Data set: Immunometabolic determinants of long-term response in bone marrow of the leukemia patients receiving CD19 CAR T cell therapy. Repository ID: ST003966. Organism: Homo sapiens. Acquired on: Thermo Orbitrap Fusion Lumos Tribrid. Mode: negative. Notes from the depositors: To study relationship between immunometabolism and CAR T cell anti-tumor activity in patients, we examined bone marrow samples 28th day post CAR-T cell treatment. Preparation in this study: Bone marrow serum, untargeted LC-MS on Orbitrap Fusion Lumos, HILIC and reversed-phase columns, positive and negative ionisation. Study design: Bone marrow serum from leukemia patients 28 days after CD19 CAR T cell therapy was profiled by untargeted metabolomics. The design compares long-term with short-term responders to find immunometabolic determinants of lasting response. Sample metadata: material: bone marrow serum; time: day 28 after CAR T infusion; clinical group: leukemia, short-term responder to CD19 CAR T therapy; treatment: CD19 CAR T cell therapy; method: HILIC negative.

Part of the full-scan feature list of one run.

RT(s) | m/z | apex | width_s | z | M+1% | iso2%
165 | 164.0434 | 2.7e5 | 21 | - | - | -
165 | 215.0141 | 2.6e5 | 19 | - | - | -
165 | 151.9482 | 1.5e5 | 73 | - | - | -
165 | 228.0281 | 1.4e5 | 58 | - | - | -
165 | 355.0720 | 8.5e4 | 50 | - | - | -
166 | 213.0171 | 6.9e5 | 23 | - | - | -
166 | 178.8152 | 8.0e4 | 8 | - | - | -
166 | 208.0615 | 7.4e4 | 18 | - | - | -
166 | 155.0615 | 7.4e4 | 58 | - | - | -
167 | 137.0949 | 2.0e5 | 23 | - | - | -
167 | 135.0663 | 1.5e5 | 15 | - | - | -
167 | 130.0509 | 7.1e4 | 24 | - | - | -
167 | 118.0298 | 6.6e4 | 38 | - | - | -
168 | 85.0295 | 8.0e5 | 59 | 1 | 5 | -
168 | 195.0874 | 1.2e5 | 13 | - | - | -
168 | 178.0439 | 8.1e4 | 31 | - | - | -
168 | 179.0561 | 7.2e4 | 20 | - | - | -
169 | 201.1133 | 1.7e5 | 19 | - | - | -
169 | 309.1192 | 1.5e5 | 22 | - | - | -
169 | 307.1036 | 6.8e4 | 20 | - | - | -
169 | 285.9789 | 9.6e4 | 27 | - | - | -
169 | 300.0306 | 6.4e4 | 34 | - | - | -
169 | 87.0110 | 6.4e4 | 28 | - | - | -
170 | 132.0383 | 1.1e5 | 40 | - | - | -
170 | 461.3125 | 7.9e4 | 17 | - | - | -
170 | 97.0043 | 6.4e4 | 15 | - | - | -
171 | 140.0101 | 2.0e5 | 14 | - | - | -
171 | 471.2428 | 1.3e5 | 30 | 1 | 31 | -
171 | 234.1581 | 6.3e4 | 92 | - | - | -
171 | 149.0455 | 8.4e5 | 37 | - | - | -
171 | 171.0564 | 4.2e5 | 64 | - | - | -
172 | 99.0451 | 3.9e5 | 22 | - | - | -
173 | 180.0303 | 2.1e5 | 34 | - | - | -
173 | 287.9755 | 1.2e5 | 42 | - | - | -
173 | 267.0721 | 1.0e5 | 24 | - | - | -
173 | 145.0506 | 6.2e4 | 9 | - | - | -
173 | 226.1449 | 7.3e4 | 118 | - | - | -
173 | 206.0669 | 6.2e4 | 79 | - | - | -
173 | 471.2237 | 6.0e4 | 34 | - | - | -
173 | 143.0350 | 5.9e4 | 30 | - | - | -
174 | 146.0247 | 2.1e5 | 62 | - | - | -
174 | 292.1918 | 1.2e5 | 82 | - | - | -
175 | 186.9982 | 1.2e5 | 20 | - | - | -
175 | 250.1449 | 1.2e5 | 155 | - | - | -
177 | 407.1691 | 8.9e4 | 45 | - | - | -
177 | 287.9862 | 3.4e5 | 3 | - | - | -
177 | 128.9927 | 6.9e4 | 12 | - | - | -
178 | 125.8999 | 7.2e4 | 51 | - | - | -
178 | 126.9956 | 2.0e5 | 22 | - | - | -
179 | 185.0011 | 3.5e5 | 19 | - | - | -
179 | 245.1395 | 8.7e4 | 50 | - | - | -
179 | 306.0443 | 8.1e4 | 28 | - | - | -
179 | 352.2131 | 2.2e5 | 90 | - | - | -
179 | 249.1860 | 7.0e4 | 45 | - | - | -
180 | 233.1547 | 2.9e5 | 171 | - | - | -
180 | 198.0714 | 9.6e4 | 24 | - | - | -
181 | 160.9374 | 1.5e5 | 8 | - | - | -
181 | 107.0502 | 9.9e4 | 23 | - | - | -
182 | 151.0401 | 5.8e5 | 63 | - | - | -
184 | 103.9567 | 8.7e4 | 73 | - | - | -
185 | 202.9576 | 6.4e4 | 108 | - | - | -
185 | 155.0714 | 8.8e4 | 49 | - | - | -
186 | 85.0658 | 6.5e4 | 25 | - | - | -
187 | 143.0713 | 3.1e5 | 25 | - | - | -
187 | 201.9575 | 5.6e5 | 171 | - | - | -
187 | 166.0590 | 2.1e5 | 22 | - | - | -
187 | 147.0452 | 1.7e5 | 21 | - | - | -
187 | 132.0747 | 1.5e5 | 35 | - | - | -
187 | 343.1035 | 6.5e4 | 27 | - | - | -
188 | 119.0502 | 1.2e5 | 22 | - | - | -
190 | 214.0181 | 8.6e4 | 21 | - | - | -
190 | 140.0465 | 7.4e4 | 14 | - | - | -
191 | 97.0407 | 8.9e4 | 27 | - | - | -
191 | 171.0525 | 8.4e4 | 20 | - | - | -
191 | 257.9837 | 6.3e4 | 55 | - | - | -
193 | 141.9363 | 6.1e4 | 92 | - | - | -
195 | 288.0025 | 2.0e5 | 182 | - | - | -
195 | 287.0033 | 1.1e5 | 217 | - | - | -
195 | 206.1550 | 1.1e5 | 170 | - | - | -
195 | 269.9837 | 9.6e4 | 28 | - | - | -
195 | 722.5144 | 6.2e4 | 16 | - | - | -
195 | 227.0926 | 5.9e4 | 53 | - | - | -
197 | 207.0874 | 1.3e5 | 25 | - | - | -
198 | 287.9860 | 3.2e5 | 6 | - | - | -
200 | 415.1151 | 2.1e5 | 28 | 1 | 23 | -
201 | 255.1140 | 2.7e5 | 25 | - | - | -
203 | 279.0722 | 8.1e4 | 38 | - | - | -
203 | 182.0459 | 6.7e4 | 23 | - | - | -
204 | 138.0560 | 3.5e5 | 22 | 1 | 10 | -
204 | 96.0203 | 8.5e4 | 22 | - | - | -
204 | 790.5615 | 7.8e4 | 14 | - | - | -
205 | 102.0277 | 9.9e4 | 33 | - | - | -
206 | 267.1085 | 6.5e5 | 18 | 1 | 11 | -
206 | 149.0244 | 3.5e5 | 68 | - | - | -
206 | 172.0979 | 9.4e4 | 20 | - | - | -
206 | 258.0813 | 1.8e5 | 16 | - | - | -
206 | 147.9465 | 1.6e5 | 79 | - | - | -
206 | 320.0737 | 9.8e4 | 13 | - | - | -
207 | 112.0404 | 7.3e4 | 27 | - | - | -
207 | 293.0547 | 1.8e5 | 12 | - | - | -
